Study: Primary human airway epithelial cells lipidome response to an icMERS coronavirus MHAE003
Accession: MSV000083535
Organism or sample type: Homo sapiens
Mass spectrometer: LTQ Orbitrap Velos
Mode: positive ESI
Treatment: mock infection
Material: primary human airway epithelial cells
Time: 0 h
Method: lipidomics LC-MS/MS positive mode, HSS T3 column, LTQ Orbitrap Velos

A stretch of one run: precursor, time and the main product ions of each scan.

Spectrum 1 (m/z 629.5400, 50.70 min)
206.2411 2
271.2876 4
272.2238 6
339.3226 48
340.3228 100
341.3123 61
394.4162 3
431.4134 3
517.5358 15
543.6185 2
555.6196 3
571.5031 6
573.5349 6
583.6984 3
593.6808 4
610.6992 8
611.6490 33
612.5543 4

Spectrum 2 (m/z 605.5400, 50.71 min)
135.1389 9
149.1090 7
163.1769 6
165.1572 6
247.2332 17
248.2510 22
265.3000 94
266.2809 100
267.2389 24
321.3215 31
322.3019 40
323.3390 11
530.6331 24
531.6011 13
548.8068 9
549.4959 41
586.6954 8
587.6318 39

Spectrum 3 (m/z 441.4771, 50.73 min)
189.2175 7
203.1664 7
231.1201 89
231.8847 5
273.2234 96
287.3046 5
311.3678 6
315.3328 8
329.3036 6
339.2922 4
357.3517 11
367.4281 7
381.4359 10
383.4032 5
385.2974 7
397.4670 7
423.4221 100
424.4790 16

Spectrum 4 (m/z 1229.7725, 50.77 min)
471.4460 29
575.7542 27
666.5815 26
730.6813 35
830.8572 57
869.8779 39
901.8756 21
970.1373 52
988.5690 70
1008.8835 21
1026.8652 88
1072.0110 100
1093.9141 24
1098.9785 21
1118.0701 33
1136.2960 41
1194.9711 29
1211.8522 59

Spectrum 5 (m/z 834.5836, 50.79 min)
184.0433 17
262.1158 4
548.5456 3
563.5523 16
632.6277 4
646.8844 4
647.5901 48
648.6151 3
649.6524 4
674.5680 14
675.5656 77
676.5604 100
692.5959 20
703.6285 8
704.6012 14
720.6887 4
788.7073 11
816.8013 4

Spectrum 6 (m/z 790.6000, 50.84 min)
184.0379 100
577.6015 9
603.6959 8
604.7640 7
605.6480 68
649.7773 4
677.7452 3
678.6431 4
731.0116 4
731.6549 10
732.6670 26
745.7236 3
755.7271 3
757.7758 4
758.8857 3
771.7587 5
772.6788 23
773.7186 9

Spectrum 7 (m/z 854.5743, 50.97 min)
184.0254 15
549.4805 13
575.5858 44
577.6509 10
585.6195 12
599.7103 16
600.5009 12
695.4753 10
742.6726 22
749.6644 11
794.7083 35
795.7731 20
796.7230 30
818.7180 17
820.7195 24
822.6643 14
836.6971 100
837.7090 48

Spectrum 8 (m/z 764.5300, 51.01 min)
184.0673 5
577.6580 14
578.6930 19
579.6484 100
580.5660 3
746.7188 3

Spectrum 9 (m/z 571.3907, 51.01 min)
95.0851 4
107.9128 4
109.1012 16
123.0801 9
123.1161 6
137.0954 4
163.1116 10
254.0997 4
290.0482 4
403.2061 4
416.2143 4
454.4239 15
457.8508 5
459.2646 8
515.3644 100
529.6115 4
549.4129 4
553.5422 7

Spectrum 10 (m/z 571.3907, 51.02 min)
372.2242 2
424.4831 3
440.4573 4
445.2599 4
459.3276 6
468.7163 3
473.4777 4
487.7316 4
508.5177 4
513.5670 9
514.4420 9
515.4279 100
516.2842 9
526.6160 3
534.8491 3
552.6103 52
553.5903 70
554.7062 11

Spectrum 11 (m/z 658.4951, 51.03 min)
294.2009 31
322.2123 25
337.3061 12
365.3522 18
459.3638 11
546.4274 19
571.5781 22
584.7196 10
595.6553 9
599.9495 13
600.6210 22
602.4545 15
623.6427 12
626.6305 47
627.6904 60
639.6736 35
640.6537 100
641.6454 24

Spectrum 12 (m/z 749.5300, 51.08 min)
95.0850 4
102.0400 3
108.1412 3
184.0732 100
185.0764 19
215.9045 3
226.1465 3
258.2760 3
310.9637 3
377.4022 4
449.1645 3
493.2500 13
549.3120 44
594.7694 4
605.3746 28
613.3185 3
661.4257 5
749.5365 8

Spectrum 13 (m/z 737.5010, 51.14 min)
184.0487 55
185.0665 5
506.5647 3
551.4668 9
552.5891 27
596.9054 3
624.6462 4
625.6588 6
639.5198 16
647.5978 3
678.9093 5
679.5608 100
680.7090 3
681.3865 4
701.5581 3
718.7240 4
719.7681 15
720.7246 7

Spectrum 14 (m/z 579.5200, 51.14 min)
135.0654 13
237.1931 17
238.2509 12
239.2200 52
240.1933 44
247.2674 20
248.3037 27
265.2434 95
266.2260 100
267.2040 19
321.2689 39
322.2879 46
341.3304 36
342.3433 58
343.3413 14
504.5696 40
561.5590 19
562.5909 12

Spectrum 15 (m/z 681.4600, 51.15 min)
264.2685 6
265.2724 4
494.2529 11
495.2579 15
496.2739 4
497.2720 7
549.3147 6
550.3160 35
551.3187 88
552.3347 3
553.3334 7
605.3755 2
606.3780 20
607.3816 100
663.4435 40

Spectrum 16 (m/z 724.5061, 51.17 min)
184.0732 2
493.2512 4
495.2659 4
549.3124 41
551.3278 8
605.3755 100
607.3908 5
623.3838 3
661.4381 92
679.4474 8

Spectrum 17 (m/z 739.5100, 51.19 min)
184.0385 5
185.0969 2
365.4103 6
475.4025 9
597.5645 3
598.5619 57
603.7285 3
641.6053 11
647.6378 4
648.5415 52
679.5826 4
680.5533 23
681.5591 16
693.7358 6
694.5746 5
721.0464 8
722.3138 100
723.0463 3

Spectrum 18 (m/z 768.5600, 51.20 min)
184.0206 100
361.2979 26
364.4414 7
379.3748 8
405.3207 27
408.2810 6
488.4561 7
503.5036 7
528.3401 6
626.4217 10
627.6169 79
679.4849 24
680.5156 16
681.5999 49
709.6158 26
749.8733 6
750.7218 39
751.5846 7

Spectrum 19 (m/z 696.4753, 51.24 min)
364.2126 4
419.1987 11
420.3665 11
475.4265 10
476.4217 16
541.5703 4
622.5436 12
633.6764 10
638.6061 11
639.6469 14
640.5256 100
648.5145 9
649.5875 5
650.6830 9
651.5453 37
677.8738 7
678.7166 39
679.5724 28

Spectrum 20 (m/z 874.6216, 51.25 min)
194.9808 66
196.0910 100
290.1187 4
581.6351 5
605.6110 9
614.5419 4
679.6469 14
680.6261 19
689.8436 14
756.6410 10
757.7355 39
762.8190 4
800.9307 5
814.8115 5
838.8624 5
839.8099 6
842.6648 4
856.7052 21

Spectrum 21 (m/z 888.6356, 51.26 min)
210.1608 100
211.1772 34
283.0513 5
287.2567 11
603.7372 38
604.6759 6
629.7233 11
679.6512 6
680.6591 10
704.6448 7
757.5349 10
758.7023 30
777.7737 5
829.8623 6
831.8350 8
857.8198 5
871.6715 33
872.8252 10

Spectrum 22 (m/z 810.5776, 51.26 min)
93.0698 3
95.0854 7
107.0850 3
109.1017 4
110.0215 6
120.9661 26
121.1013 3
123.1169 3
124.9995 5
135.1170 4
184.0731 100
185.0770 12
186.0778 5
207.9978 79
265.2524 5
441.2321 3
603.5362 11
625.5173 4

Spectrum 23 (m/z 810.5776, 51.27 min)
184.0559 17
207.9971 43
538.5793 7
539.4629 10
603.6470 42
622.5631 9
623.5616 15
625.6215 100
650.6736 5
651.5671 19
652.5572 22
668.5758 10
669.6876 31
712.7240 26
723.6191 53
764.8175 11
792.7506 22
793.7446 12

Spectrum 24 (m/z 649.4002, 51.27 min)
175.1116 4
227.2005 17
228.2040 7
255.2317 16
256.2353 7
307.1093 4
331.1094 6
363.1717 24
387.1717 51
419.2341 8
439.2028 2
443.2346 6
481.2134 17
495.2655 14
537.2764 100
551.3287 5
593.3393 58
649.4011 11

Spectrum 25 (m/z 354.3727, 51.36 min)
103.0469 100
175.1010 65
249.2823 3
267.3190 3
309.3820 3
310.3660 7
326.3823 2
337.3742 37

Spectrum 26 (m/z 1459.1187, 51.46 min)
685.7313 2
703.6897 60
704.6758 32
717.7350 3
730.6339 11
756.6779 91
757.6505 52
770.6772 9
771.6841 5
939.7479 100
940.7019 66
941.5266 3

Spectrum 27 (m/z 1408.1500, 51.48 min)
686.7432 3
703.6678 69
704.6760 100
705.6610 40
717.7700 2
718.7928 4
886.7600 39
887.7360 66
888.7277 37

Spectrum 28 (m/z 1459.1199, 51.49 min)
703.7029 57
717.7549 3
756.6912 86
757.5848 3
770.6843 10
939.1741 8
939.7932 100
940.8242 2

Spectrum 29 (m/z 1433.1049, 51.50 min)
703.6879 63
704.3482 2
717.7601 4
730.6484 84
744.6716 9
913.7144 100

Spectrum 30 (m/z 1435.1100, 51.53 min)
685.7045 2
686.7863 3
703.6474 52
704.6705 58
705.7041 18
717.6672 3
718.7809 4
730.6136 65
731.6199 83
732.6323 34
744.6298 5
745.6595 13
746.7068 4
833.8206 2
834.8467 3
913.7335 58
914.7162 100
915.7230 48

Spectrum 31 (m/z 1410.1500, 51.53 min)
124.9998 5
184.0732 100
185.0770 23
186.0776 12

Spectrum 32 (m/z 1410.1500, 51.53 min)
686.7634 2
687.8116 2
703.6888 28
704.6752 79
705.6865 100
706.6879 63
707.7094 17
718.6676 6
719.7302 4
720.6852 4
886.7957 11
887.7992 39
888.7706 64
889.7603 60
890.8615 22

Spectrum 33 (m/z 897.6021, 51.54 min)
229.1016 13
256.2485 27
407.4026 25
614.7856 13
648.5892 12
703.7856 100
724.9114 17
738.7358 12
744.7056 17
747.7448 15
756.7047 20
773.7283 19
780.7046 70
785.8036 27
816.8026 18
878.6382 18
879.8954 27
880.7460 23

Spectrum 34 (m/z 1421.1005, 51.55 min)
703.6740 64
704.7057 47
718.0027 8
718.6527 92
719.6420 61
732.6943 8
733.7118 7
901.6469 100
902.6875 90
1363.2874 3

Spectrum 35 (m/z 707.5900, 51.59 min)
124.9997 3
184.0733 100
185.0769 44
186.0776 50
187.0811 13
188.0823 3

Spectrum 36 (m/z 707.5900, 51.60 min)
184.0466 100
185.0188 54
186.0585 53
187.0359 14
583.6473 2
687.8004 2
688.6399 8
689.6660 18

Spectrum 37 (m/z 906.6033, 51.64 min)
219.8703 49
355.1743 56
429.3619 96
562.7737 31
577.6565 55
586.8069 24
601.5664 37
617.5096 42
629.8486 28
646.8217 57
648.5845 21
688.5463 53
711.4572 26
784.7223 42
787.8236 20
872.0853 20
888.9348 100
890.1112 37

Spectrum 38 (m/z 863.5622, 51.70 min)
520.6400 15
521.5900 30
522.2034 2
538.5997 5
539.5660 4
579.4877 4
583.5100 3
603.6819 40
678.7051 3
683.8818 3
730.1316 3
731.0618 4
731.7717 5
732.6798 22
751.7587 3
845.2450 9
845.8741 100
846.7714 3

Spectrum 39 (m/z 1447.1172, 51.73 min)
685.5609 5
686.5898 2
703.6730 43
704.6724 50
717.7117 6
718.7402 14
730.6908 14
744.6440 84
745.6312 74
758.7776 11
759.7577 8
869.6404 3
887.8315 4
901.7994 3
913.8580 5
927.7305 97
928.7566 100
929.6920 4

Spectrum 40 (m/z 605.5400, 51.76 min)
245.2952 38
246.2973 33
247.2728 30
263.1895 35
264.3044 71
265.2478 100
266.2238 68
267.2586 50
268.2147 42
319.3091 79
320.2949 96
321.3555 47
341.3574 31
342.3267 41
530.5527 42
531.6128 28
549.4227 58
587.6807 56

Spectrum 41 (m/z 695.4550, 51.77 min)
193.2380 9
363.3402 7
419.2463 19
475.3919 39
570.6669 7
571.6037 5
583.5401 15
611.4235 7
621.4095 13
622.5703 6
637.6226 6
639.4874 100
647.6456 66
649.6433 10
667.6419 7
676.7950 18
677.6429 40
678.6693 9

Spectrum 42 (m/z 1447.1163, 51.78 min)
703.0149 2
703.7032 56
717.7747 4
744.6255 89
745.5621 2
758.7092 10
927.7412 100
928.4548 2
1388.3434 3

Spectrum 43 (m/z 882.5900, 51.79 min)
308.2180 10
398.7482 15
494.4988 10
537.4842 13
627.8206 20
683.4872 13
722.6543 11
743.0381 14
758.0568 14
763.6919 11
770.7063 10
807.0000 11
822.7441 19
823.6974 10
824.6997 27
847.8159 12
864.8582 100
865.8423 12

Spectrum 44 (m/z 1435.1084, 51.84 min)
704.8282 2
706.6339 96
707.6427 45
720.6744 14
721.6900 6
730.6509 100
731.6613 54
732.6533 4
744.6768 14
745.6640 8
889.7633 6
890.7942 2
913.7733 7
914.7732 3
915.7800 4
916.7346 2
1377.2273 5
1378.2996 6

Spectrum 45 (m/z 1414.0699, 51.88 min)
706.6656 82
707.6318 100
708.6102 33
720.6493 12
721.6208 13
722.6917 5
889.6879 4
890.7328 7
891.8252 3
1354.2244 3
1355.2242 3

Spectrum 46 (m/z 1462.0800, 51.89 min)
704.8433 3
706.6138 86
720.6722 13
730.6384 17
731.6370 22
732.7262 5
745.6743 2
756.6339 100
757.5645 7
758.7278 3
770.6385 14
889.8624 5
939.8080 7
940.7656 5
941.8063 4
1403.2303 6

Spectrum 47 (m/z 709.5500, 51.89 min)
124.9998 3
184.0733 100
185.0770 35
186.0777 25
187.0810 3

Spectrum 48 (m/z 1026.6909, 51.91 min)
522.6018 22
540.5912 100
702.7092 21
864.7085 40
1008.9021 4

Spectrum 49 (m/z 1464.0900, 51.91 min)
706.6862 77
707.7094 84
708.7107 27
720.7368 10
721.6940 11
722.8013 4
756.7340 83
757.7080 100
758.7075 33
770.7392 11
771.7480 14
772.7008 5
889.8412 4
890.8031 5
939.7338 5
940.7180 5
1404.2126 4
1405.2563 5

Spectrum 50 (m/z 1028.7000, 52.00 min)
284.1542 3
391.3130 2
522.5458 15
523.6151 19
524.6017 21
540.7045 63
541.5938 100
542.6084 97
702.8915 10
703.6591 20
704.7084 43
731.6293 3
813.5389 2
864.8992 19
865.8907 19
866.7284 43
970.2913 2
1010.8807 9

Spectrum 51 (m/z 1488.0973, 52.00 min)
706.6564 83
707.6351 33
720.6732 15
721.6735 4
731.7156 3
757.7981 3
758.7767 2
782.6651 100
783.7018 53
796.6576 14
797.7601 9
889.7085 5
890.7047 2
965.7506 5
966.8300 3
1429.2281 5
1430.1952 6

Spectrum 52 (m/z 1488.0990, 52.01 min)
706.6088 70
707.7626 4
720.7222 11
730.6354 3
731.6871 5
756.6996 4
757.7463 5
758.8151 2
782.6522 100
783.5381 3
796.7719 14
889.7328 4
965.8391 4
1429.2811 6

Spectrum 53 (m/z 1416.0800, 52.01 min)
124.9998 4
184.0733 100
185.0769 23
186.0777 11
708.5455 2

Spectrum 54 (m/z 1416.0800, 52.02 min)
706.6591 36
707.6920 92
708.6418 100
709.6320 58
710.6337 13
720.6946 6
721.6694 11
722.6965 15
723.6616 8
724.7664 2
890.7528 4
891.7844 8
892.8481 4
1356.2081 7
1357.2065 3

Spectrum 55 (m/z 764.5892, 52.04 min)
578.7885 6
579.7308 7
580.6367 23
706.6963 13
707.6313 100
708.7516 4
747.8224 4

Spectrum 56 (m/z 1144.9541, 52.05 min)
309.2293 12
311.2069 10
438.4495 24
467.0949 9
474.9008 8
550.7426 9
563.6049 12
651.9399 23
661.2231 7
707.6512 100
863.2938 7
966.8254 12
983.1161 25
1006.2952 77
1008.7800 11
1033.0662 21
1127.2371 37
1128.4028 24

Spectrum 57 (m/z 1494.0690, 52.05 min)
706.6157 78
707.6877 15
711.7721 18
722.8801 11
728.8419 8
729.8015 11
730.6538 14
731.5182 25
784.9800 26
786.8267 49
788.1023 10
788.7795 100
802.8030 78
889.8574 18
974.8899 13
1104.3945 27
1263.7312 25
1476.7535 17

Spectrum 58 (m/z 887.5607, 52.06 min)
95.0861 16
95.9362 8
107.9665 9
123.8865 9
184.0733 100
189.1626 11
269.2230 12
283.0189 21
341.3043 25
405.3163 9
481.5007 10
516.7243 10
517.0239 10
594.9857 12
626.9061 11
643.0239 10
684.5272 10
773.8535 9

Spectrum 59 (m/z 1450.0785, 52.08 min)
706.6155 92
707.6523 2
720.6635 12
744.6697 100
758.6643 14
889.7218 6
927.7385 7
1391.1864 7

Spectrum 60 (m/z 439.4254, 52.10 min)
98.1049 5
115.0805 100
140.0849 6
141.1336 3
153.0885 12
171.1638 60
185.0989 62
199.1821 4
200.1708 34
201.1231 3
310.3171 3
348.4026 5
366.4032 2
383.3397 5
420.6537 4
421.4966 18
